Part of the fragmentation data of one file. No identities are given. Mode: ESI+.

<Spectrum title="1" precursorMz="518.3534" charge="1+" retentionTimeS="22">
<mz>101.061 103.076 127.089 133.089 133.091 133.092 191.132 219.163 223.156 323.204 381.248 381.254 400.865 425.274 444.292 462.139 483.316 500.280 501.323 501.327 501.330 501.334 502.325 502.329 502.336 502.339 503.303 503.307 503.310 503.342 504.314 518.346 518.350 518.354 518.357 518.361</mz>
<intensity>0.12 0.12 0.13 0.15 0.18 0.11 0.14 0.11 0.11 0.12 0.16 0.15 0.12 0.12 0.11 0.11 0.11 0.11 0.30 0.29 1.00 0.55 0.13 0.17 0.14 0.14 0.13 0.15 0.14 0.19 0.11 0.23 0.36 0.75 0.54 0.11</intensity>
</Spectrum>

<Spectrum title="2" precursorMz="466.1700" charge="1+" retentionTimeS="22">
<mz>100.074 108.056 108.057 108.067 109.042 123.075 131.062 145.079 163.066 172.116 183.044 185.108 251.091 265.101 346.952 367.102 368.095 380.107 380.113 387.967 393.141 396.158 431.039 434.178 434.181 435.153 435.157 435.160 436.156 436.159 436.166 437.137 437.176 466.166 466.169 466.173</mz>
<intensity>0.17 0.18 0.17 0.19 0.20 0.19 0.23 0.24 0.21 0.20 0.15 0.36 0.21 0.16 0.22 0.21 0.19 0.17 0.17 0.19 0.18 0.19 0.18 0.32 0.26 0.38 0.91 1.00 0.42 0.34 0.20 0.17 0.16 0.24 0.32 0.21</intensity>
</Spectrum>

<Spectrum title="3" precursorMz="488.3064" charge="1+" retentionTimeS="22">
<mz>147.103 175.099 175.106 176.096 176.107 191.132 205.114 205.134 219.128 249.135 249.140 253.169 293.195 294.165 307.177 321.195 322.193 323.209 341.183 386.906 395.246 409.248 411.896 413.244 443.287 471.274 471.277 471.288 472.280 473.255 473.293 473.297 473.300 473.304 488.303 488.310</mz>
<intensity>0.25 0.25 0.39 0.23 0.21 0.22 0.39 0.19 0.47 0.32 0.33 0.21 0.34 0.27 0.25 0.20 0.28 0.31 0.18 0.28 0.28 0.26 0.24 0.28 0.39 0.27 0.37 0.45 0.33 0.29 0.23 0.18 0.26 0.27 0.19 1.00</intensity>
</Spectrum>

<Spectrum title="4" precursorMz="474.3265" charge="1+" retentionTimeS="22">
<mz>98.986 103.078 115.075 117.057 118.059 133.087 133.092 147.098 147.103 177.110 192.138 206.108 209.139 221.140 235.156 251.189 253.167 266.173 279.177 279.188 323.207 394.060 395.231 415.857 429.276 440.248 457.297 457.300 457.304 457.307 457.314 457.337 459.276 459.283 474.325 474.332</mz>
<intensity>0.37 0.24 0.25 0.42 0.35 0.49 0.38 0.45 0.42 0.39 0.26 0.40 0.30 0.28 0.58 0.44 0.35 0.29 0.36 0.30 0.30 0.42 0.28 0.35 0.27 0.29 0.76 0.67 0.27 1.00 0.38 0.28 0.27 0.83 0.79 0.78</intensity>
</Spectrum>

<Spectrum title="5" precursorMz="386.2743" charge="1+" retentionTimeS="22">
<mz>98.062 98.975 99.046 103.041 103.073 103.076 114.092 115.055 116.987 133.087 133.089 133.091 143.087 147.101 147.103 147.105 151.098 155.037 177.113 177.115 191.127 191.132 205.114 205.145 208.929 235.154 253.167 264.194 293.198 335.208 369.248 369.251 369.254 369.257 370.251 371.252</mz>
<intensity>0.42 0.26 0.27 0.46 0.24 0.39 0.34 0.23 0.24 0.27 1.00 0.48 0.40 0.29 0.28 0.69 0.24 0.31 0.97 0.39 0.23 0.47 0.54 0.41 0.28 0.26 0.31 0.40 0.25 0.31 0.63 0.37 0.39 0.56 0.43 0.35</intensity>
</Spectrum>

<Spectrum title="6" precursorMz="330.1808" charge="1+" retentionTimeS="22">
<mz>109.042 109.043 121.068 127.050 141.070 158.096 167.074 181.091 181.097 182.074 182.096 182.098 194.097 195.102 196.112 221.109 231.098 240.111 240.937 241.106 241.119 266.126 266.134 267.130 267.138 282.132 282.135 286.994 298.152 298.154 298.157 298.160 312.163 330.179 330.181 330.184</mz>
<intensity>0.24 0.23 0.25 0.18 0.21 0.30 0.18 0.26 0.24 0.22 0.29 0.24 0.18 0.19 0.18 0.41 0.22 0.18 0.17 0.33 0.23 0.28 0.19 0.23 0.21 0.41 0.31 0.29 0.37 1.00 0.20 0.60 0.27 0.22 0.82 0.85</intensity>
</Spectrum>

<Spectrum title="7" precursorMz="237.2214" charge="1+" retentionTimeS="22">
<mz>95.087 95.088 96.088 97.031 97.066 105.072 107.085 111.083 111.096 119.088 123.121 139.113 139.115 163.151 167.147 237.221 237.223</mz>
<intensity>0.44 0.06 0.21 0.21 0.12 0.14 0.13 0.11 0.05 0.10 0.06 0.14 0.13 0.21 0.14 0.89 1.00</intensity>
</Spectrum>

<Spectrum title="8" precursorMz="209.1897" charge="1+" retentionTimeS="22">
<mz>111.081 111.083 123.082 153.091 209.192</mz>
<intensity>0.03 0.16 0.31 0.14 1.00</intensity>
</Spectrum>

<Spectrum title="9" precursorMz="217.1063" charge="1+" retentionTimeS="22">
<mz>111.046 111.048 113.062 129.045 155.069 155.072 155.074 161.060 173.029 173.083 174.085 199.086 217.105 217.107 217.109</mz>
<intensity>0.31 0.32 0.26 0.15 0.16 1.00 0.18 0.14 0.09 0.38 0.08 0.15 0.22 0.33 0.37</intensity>
</Spectrum>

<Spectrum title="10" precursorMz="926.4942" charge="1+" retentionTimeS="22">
<mz>103.075 161.084 169.137 926.503</mz>
<intensity>0.22 0.36 0.30 1.00</intensity>
</Spectrum>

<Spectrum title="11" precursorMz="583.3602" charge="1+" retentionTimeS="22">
<mz>120.072 131.071 131.091 133.087 133.089 133.091 135.100 147.107 177.115 184.121 191.132 274.183 276.152 281.694 287.693 345.223 367.753 375.742 376.250 381.251 391.251 391.254 397.758 401.818 441.784 470.297 471.312 499.831 514.834 536.850 545.851 547.972 561.351 571.038 574.877 575.377</mz>
<intensity>0.37 0.26 0.27 0.31 0.62 0.66 0.31 0.25 0.23 0.33 0.23 0.25 0.32 0.27 0.24 0.26 0.23 0.22 0.26 0.25 0.24 0.23 0.33 0.23 0.34 0.25 0.22 0.25 0.27 0.23 0.28 0.23 0.29 0.24 1.00 0.75</intensity>
</Spectrum>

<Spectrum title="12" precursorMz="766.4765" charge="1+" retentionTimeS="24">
<mz>103.039 103.042 103.078 117.091 127.077 131.073 131.075 133.087 133.089 133.118 134.092 147.101 175.099 175.101 177.117 205.102 380.190 558.323 562.280 728.988 749.465 750.460 764.390 764.469 766.467 766.471 766.476 766.480 766.485</mz>
<intensity>0.10 0.06 0.10 0.03 0.09 0.12 0.09 0.16 0.33 0.02 0.08 0.08 0.12 0.08 0.14 0.11 0.06 0.08 0.10 0.05 0.05 0.06 0.04 0.06 0.17 0.33 0.71 1.00 0.28</intensity>
</Spectrum>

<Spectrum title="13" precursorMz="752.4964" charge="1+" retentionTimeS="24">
<mz>98.061 101.060 103.039 103.075 103.078 103.079 117.093 129.094 132.093 133.087 133.089 133.092 134.066 134.090 134.093 147.101 147.107 159.085 177.115 177.117 191.132 235.159 263.188 279.183 360.192 397.257 440.301 690.309 735.432 735.479 735.492 736.483 737.444 752.496 752.501 752.505</mz>
<intensity>0.28 0.23 0.11 0.46 0.23 0.08 0.37 0.18 0.20 0.80 0.51 0.13 0.21 0.21 0.15 0.17 0.22 0.12 0.16 0.25 0.17 0.31 0.17 0.20 0.16 0.18 0.14 0.19 0.12 0.24 0.11 0.20 0.18 0.50 1.00 0.46</intensity>
</Spectrum>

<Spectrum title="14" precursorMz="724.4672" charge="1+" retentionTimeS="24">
<mz>103.041 133.087 141.062 161.076 205.109 221.140 231.163 323.207 330.216 555.079 607.012 690.417 705.421 705.429 706.429 708.332 708.438 722.441 722.449 722.454 722.458 722.462 722.471 724.464 724.473</mz>
<intensity>0.36 0.51 0.07 0.58 0.58 0.27 0.58 0.50 0.46 0.36 0.49 0.53 0.45 0.31 0.43 0.37 0.16 0.43 0.54 0.78 0.57 0.31 0.47 0.33 1.00</intensity>
</Spectrum>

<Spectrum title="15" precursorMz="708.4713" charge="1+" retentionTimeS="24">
<mz>103.078 107.074 133.089 143.072 147.101 191.132 203.111 388.259 408.769 426.285 439.290 469.310 691.368 691.418 692.453 708.471</mz>
<intensity>0.36 0.19 0.71 0.20 0.16 0.27 0.22 0.18 0.15 0.15 0.10 0.17 0.03 0.06 0.08 1.00</intensity>
</Spectrum>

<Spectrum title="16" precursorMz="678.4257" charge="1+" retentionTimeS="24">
<mz>101.096 117.055 133.087 177.117 192.136 205.107 205.109 279.180 337.178 661.397 661.405 661.409 661.413 662.405 662.426 663.422 678.420 678.424 678.428 678.432</mz>
<intensity>0.23 0.14 0.13 0.11 0.14 0.10 0.16 0.14 0.12 0.14 0.14 0.02 0.10 0.09 0.11 0.04 0.37 1.00 0.93 0.21</intensity>
</Spectrum>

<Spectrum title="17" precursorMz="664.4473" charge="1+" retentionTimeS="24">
<mz>101.098 103.076 103.079 133.085 153.105 205.107 293.206 367.247 409.248 469.300 628.480 647.386 647.422 647.430 648.428 648.432 648.436 648.440 649.450 662.397 664.440 664.445 664.449 664.453</mz>
<intensity>0.10 0.18 0.12 0.09 0.11 0.08 0.08 0.14 0.09 0.11 0.16 0.18 0.06 0.07 0.12 0.03 0.08 0.04 0.10 0.11 0.32 1.00 0.60 0.39</intensity>
</Spectrum>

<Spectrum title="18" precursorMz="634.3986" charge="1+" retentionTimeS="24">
<mz>103.075 117.096 121.085 133.087 134.092 219.123 249.132 293.203 321.187 518.300 561.359 617.350 617.361 617.365 617.369 617.377 618.375 618.383 619.389 619.393 619.397 634.392 634.396 634.404</mz>
<intensity>0.32 0.30 0.31 0.46 0.37 0.33 0.32 0.10 0.29 0.04 0.05 0.27 0.14 0.16 0.26 0.04 0.13 0.10 0.20 0.11 0.23 0.36 0.88 1.00</intensity>
</Spectrum>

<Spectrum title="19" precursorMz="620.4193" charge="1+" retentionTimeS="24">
<mz>99.084 101.060 103.075 133.085 133.089 134.090 143.110 161.117 279.180 293.160 323.209 337.225 401.248 416.770 428.026 460.791 469.303 475.200 518.318 545.360 603.354 603.389 603.400 604.391 605.382 620.420</mz>
<intensity>0.28 0.21 0.16 0.22 0.43 0.20 0.11 0.18 0.09 0.15 0.12 0.26 0.10 0.22 0.20 0.15 0.22 0.10 0.09 0.11 0.14 0.13 0.22 0.16 0.13 1.00</intensity>
</Spectrum>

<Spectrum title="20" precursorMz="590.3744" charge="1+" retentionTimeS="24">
<mz>101.060 101.061 122.059 123.081 133.092 147.065 147.103 175.097 219.121 221.140 233.142 249.172 279.188 293.163 323.209 351.206 352.202 366.194 395.231 465.273 545.364 556.349 573.347 573.351 573.355 573.359 573.366 574.354 575.354 575.362 577.130 590.371 590.374 590.378 590.382</mz>
<intensity>0.17 0.10 0.10 0.05 0.17 0.13 0.14 0.19 0.08 0.07 0.12 0.09 0.12 0.07 0.15 0.13 0.17 0.13 0.15 0.18 0.09 0.14 0.10 0.32 0.27 0.14 0.06 0.07 0.02 0.14 0.07 0.43 1.00 0.54 0.45</intensity>
</Spectrum>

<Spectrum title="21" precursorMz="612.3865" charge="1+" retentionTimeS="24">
<mz>101.058 127.077 133.087 133.092 146.095 176.100 206.138 243.150 265.174 294.683 294.685 309.691 318.206 337.187 346.225 347.234 360.726 399.262 409.239 419.778 436.948 466.299 493.780 539.684 552.346 580.883 590.394 592.353 596.376 605.393 609.389 609.733 610.181 610.732 612.389 612.393</mz>
<intensity>0.40 0.39 0.40 0.34 0.50 0.50 0.44 0.50 0.50 0.46 0.52 0.62 0.42 0.34 0.44 0.45 0.50 0.37 0.36 0.38 0.35 0.43 0.42 0.48 0.35 0.44 0.52 0.37 0.35 0.41 0.53 1.00 0.37 0.46 0.36 0.84</intensity>
</Spectrum>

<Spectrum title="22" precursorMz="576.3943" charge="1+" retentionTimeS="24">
<mz>101.123 102.069 103.076 133.087 148.107 279.185 281.180 310.198 337.225 371.006 395.265 501.334 556.211 559.130 559.339 559.369 559.376 560.371 574.343 576.397</mz>
<intensity>0.03 0.13 0.10 0.18 0.07 0.06 0.15 0.08 0.06 0.08 0.08 0.07 0.08 0.01 0.08 0.23 0.28 0.09 0.07 1.00</intensity>
</Spectrum>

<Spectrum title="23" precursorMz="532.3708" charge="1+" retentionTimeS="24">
<mz>127.077 175.097 177.117 177.121 191.129 217.147 235.156 235.202 259.112 263.150 265.168 268.190 279.185 286.783 299.870 354.230 395.259 395.275 439.287 475.879 487.319 515.293 515.311 515.314 515.329 515.332 515.339 515.343 515.350 516.344 516.348 516.359 532.367 532.371 532.374 532.378</mz>
<intensity>0.17 0.14 0.23 0.21 0.20 0.15 0.44 0.20 0.22 0.21 0.19 0.17 0.21 0.17 0.27 0.26 0.22 0.16 0.21 0.16 0.20 0.30 0.54 0.49 0.18 0.22 0.62 0.51 0.49 0.19 0.27 0.18 0.49 0.73 1.00 0.16</intensity>
</Spectrum>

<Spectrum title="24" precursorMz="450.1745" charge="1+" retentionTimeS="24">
<mz>108.056 119.028 121.041 157.055 163.066 331.190 418.148 419.160 419.167 420.164 420.177 421.152 421.266</mz>
<intensity>0.09 0.04 0.17 0.10 0.10 0.07 0.08 1.00 0.36 0.14 0.08 0.15 0.02</intensity>
</Spectrum>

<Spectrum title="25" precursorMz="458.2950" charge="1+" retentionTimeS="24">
<mz>101.061 103.041 147.105 175.097 175.099 177.117 205.109 205.111 205.145 236.158 249.175 263.152 263.157 264.155 277.177 291.148 293.198 297.197 307.180 310.120 337.228 355.233 365.218 367.162 380.070 397.874 414.279 423.260 441.273 441.276 441.280 443.284 443.287 443.290 458.298 458.301</mz>
<intensity>0.21 0.20 0.22 0.41 0.11 0.24 0.23 0.33 0.30 0.21 0.33 0.26 0.24 0.18 0.22 0.31 0.18 0.13 0.21 0.30 0.27 0.33 0.22 0.24 0.19 0.24 0.17 0.35 0.21 1.00 0.19 0.27 0.32 0.23 0.54 0.20</intensity>
</Spectrum>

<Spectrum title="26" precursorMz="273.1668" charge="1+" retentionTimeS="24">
<mz>95.016 100.077 105.072 108.989 134.062 142.955 156.932 157.053 167.109 214.919 214.921 216.879 228.117 229.094 255.119 256.856 273.166 273.169</mz>
<intensity>0.08 0.06 0.13 0.14 0.12 0.05 0.05 0.12 0.07 0.08 0.04 0.04 0.10 0.04 0.10 0.02 0.59 1.00</intensity>
</Spectrum>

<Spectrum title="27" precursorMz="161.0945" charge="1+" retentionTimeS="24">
<mz>100.028 104.051 115.053 115.057 116.059 117.059 117.067 118.064 119.083 128.064 130.071 131.053 131.071 132.066 132.083 141.055 142.064 143.070 144.070 144.079 159.071 159.089</mz>
<intensity>0.13 0.29 0.41 0.71 1.00 0.18 0.44 0.31 0.12 0.15 0.16 0.17 0.41 0.16 0.27 0.22 0.13 0.30 0.21 0.20 0.12 0.22</intensity>
</Spectrum>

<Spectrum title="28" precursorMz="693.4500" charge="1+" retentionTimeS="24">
<mz>101.063 111.960 129.094 131.073 133.087 322.721 353.217 441.283 676.187 684.939 684.943 685.617 693.443 693.447 693.460</mz>
<intensity>0.25 0.06 0.38 0.32 0.79 0.33 0.25 0.41 0.19 0.75 0.41 0.06 0.64 0.69 1.00</intensity>
</Spectrum>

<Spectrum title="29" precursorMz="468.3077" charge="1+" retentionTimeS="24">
<mz>95.051 101.061 102.069 133.089 133.091 133.102 140.987 151.100 153.105 173.102 175.097 177.117 184.123 199.129 205.109 219.121 220.152 221.142 228.150 251.164 295.693 302.709 309.703 310.952 316.205 323.212 323.710 327.205 340.014 344.228 367.229 386.946 391.829 437.950 450.778 458.798</mz>
<intensity>0.47 0.57 0.53 0.51 0.40 0.69 0.52 0.53 0.78 0.70 1.00 0.82 0.80 0.56 0.50 0.57 0.52 0.42 0.54 0.48 0.80 0.47 0.68 0.47 0.86 0.45 0.57 0.45 0.48 0.65 0.48 0.40 0.55 0.74 0.47 0.82</intensity>
</Spectrum>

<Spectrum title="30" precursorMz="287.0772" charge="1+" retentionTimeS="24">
<mz>97.007 97.009 98.980 111.024 112.902 124.932 124.941 130.937 140.918 156.969 158.892 158.928 168.923 168.927 177.073 185.885 185.963 201.946 209.969 219.058 220.940 228.939 229.899 231.944 248.968</mz>
<intensity>0.49 0.34 0.35 0.39 0.45 0.35 0.29 0.30 0.25 0.34 0.42 1.00 0.44 0.24 0.82 0.32 0.05 0.25 0.28 0.05 0.37 0.40 0.13 0.40 0.43</intensity>
</Spectrum>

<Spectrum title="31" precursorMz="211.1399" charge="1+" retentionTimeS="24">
<mz>95.085 105.048 107.035 114.094 114.918 119.059 119.062 120.085 121.073 132.907 137.052 138.114 138.127 138.131 155.072 155.936 166.982 167.078 169.075 176.902 177.991 178.060 183.151 195.086 195.091 195.093 195.095 195.097 211.141</mz>
<intensity>0.26 0.49 0.42 0.51 0.42 0.52 0.68 0.05 0.12 0.21 0.26 0.05 0.16 0.31 0.43 0.05 0.12 0.29 0.81 0.50 0.06 0.12 0.44 0.35 0.40 0.95 0.16 0.68 1.00</intensity>
</Spectrum>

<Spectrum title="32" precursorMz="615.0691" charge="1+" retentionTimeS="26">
<mz>102.069 133.091 178.119 215.132 295.693 309.708 323.207 373.918 374.251 388.926 389.936 417.657 420.135 427.768 435.282 459.002 479.855 495.988 526.382 546.357 552.888 573.181 608.863 609.737 610.057 613.390 615.063 615.067</mz>
<intensity>1.00 0.26 0.37 0.22 0.57 0.42 0.28 0.59 0.41 0.42 0.11 0.11 0.27 0.46 0.32 0.14 0.24 0.16 0.06 0.28 0.12 0.13 0.30 0.47 0.48 0.37 0.28 0.53</intensity>
</Spectrum>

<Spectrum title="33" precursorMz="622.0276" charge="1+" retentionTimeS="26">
<mz>125.994 353.954 496.865 544.700 556.812 560.753 582.362 587.762 602.799 603.761 617.350 622.027 622.031 622.035</mz>
<intensity>0.02 0.01 0.03 0.02 0.02 0.01 0.04 0.01 0.03 0.03 0.04 0.48 1.00 0.30</intensity>
</Spectrum>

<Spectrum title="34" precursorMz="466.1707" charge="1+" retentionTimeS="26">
<mz>108.034 121.041 133.049 134.060 136.055 138.057 140.974 156.870 159.059 163.068 171.058 178.026 185.115 212.118 227.051 251.084 293.093 298.133 347.140 362.165 367.086 382.094 398.114 426.951 433.174 434.175 434.178 435.153 435.157 435.160 435.163 436.153 436.159 464.182 466.169 466.176</mz>
<intensity>0.21 0.20 0.30 0.20 0.25 0.21 0.28 0.22 0.38 0.24 0.20 0.26 0.20 0.25 0.22 0.27 0.24 0.24 0.24 0.30 0.23 0.22 0.27 0.20 0.19 0.33 0.20 0.30 0.67 0.87 0.23 0.24 0.34 0.24 0.26 1.00</intensity>
</Spectrum>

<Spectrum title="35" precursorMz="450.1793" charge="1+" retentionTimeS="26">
<mz>107.048 107.049 108.057 158.910 161.048 162.030 188.122 241.099 247.106 279.125 311.117 320.148 323.118 334.098 347.099 348.148 382.081 392.981 419.154 419.157 419.160 419.163 419.167 419.189 419.218 420.131 420.154 420.161 420.164 420.167 421.074 432.169 450.174 450.177 450.181 450.184</mz>
<intensity>0.04 0.03 0.07 0.05 0.04 0.05 0.08 0.02 0.05 0.04 0.03 0.05 0.04 0.05 0.03 0.05 0.07 0.03 0.18 0.25 1.00 0.63 0.14 0.03 0.03 0.03 0.04 0.08 0.15 0.13 0.03 0.05 0.05 0.04 0.04 0.13</intensity>
</Spectrum>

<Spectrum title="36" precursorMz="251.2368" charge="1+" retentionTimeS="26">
<mz>97.066 105.072 108.059 123.117 125.096 125.100 125.102 126.100 181.161 251.237 251.239</mz>
<intensity>0.16 0.11 0.16 0.11 0.08 0.14 0.14 0.10 0.07 0.36 1.00</intensity>
</Spectrum>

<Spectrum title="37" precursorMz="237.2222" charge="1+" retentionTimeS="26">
<mz>95.085 97.066 97.102 111.081 139.115 149.134 237.223 237.226</mz>
<intensity>0.03 0.25 0.19 0.30 0.13 0.18 1.00 0.70</intensity>
</Spectrum>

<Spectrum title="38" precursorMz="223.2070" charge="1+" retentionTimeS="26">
<mz>95.085 96.059 109.101 111.083 117.072 120.035 125.098 135.120 153.128 181.165 223.203 223.205 223.208 223.210</mz>
<intensity>0.04 0.12 0.12 0.14 0.10 0.02 0.38 0.14 0.03 0.12 0.18 0.16 1.00 0.39</intensity>
</Spectrum>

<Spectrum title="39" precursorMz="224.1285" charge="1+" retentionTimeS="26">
<mz>95.050 98.062 101.039 103.055 103.057 105.070 119.052 120.056 120.058 121.066 121.068 130.888 165.056 165.058 165.060 181.078 224.127 224.130 224.132</mz>
<intensity>0.29 0.23 0.28 0.12 0.18 0.31 0.19 0.31 0.21 0.37 0.22 0.22 0.45 0.28 0.18 0.21 0.15 0.45 1.00</intensity>
</Spectrum>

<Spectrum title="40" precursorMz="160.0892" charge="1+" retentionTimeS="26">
<mz>102.044 103.054 104.059 105.054 114.043 115.055 116.061 117.055 122.956 125.041 130.067 131.071 132.083 140.050 141.058 142.070 143.076 143.091 144.079 156.068 158.088</mz>
<intensity>0.10 0.16 0.12 0.08 0.12 1.00 0.28 0.12 0.08 0.08 0.39 0.22 0.14 0.09 0.11 0.27 0.60 0.08 0.09 0.08 0.24</intensity>
</Spectrum>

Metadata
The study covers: Penicillium atramentosum, Vibrio cholerae O1 biovar El Tor
Mass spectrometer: timsTOF fleX
Preparation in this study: LC-TIMS-MS/MS and MALDI-TIMS-qTOF imaging on a timsTOF fleX; samples at 1 mg/mL in methanol.
Sample: method: timsTOF fleX
Study: TIMSCONVERT Raw Data LC-TIMS-MS/MS MALDI-TIMS-qTOF-DD MAALDI-TIMS-qTOF-IMS
Repository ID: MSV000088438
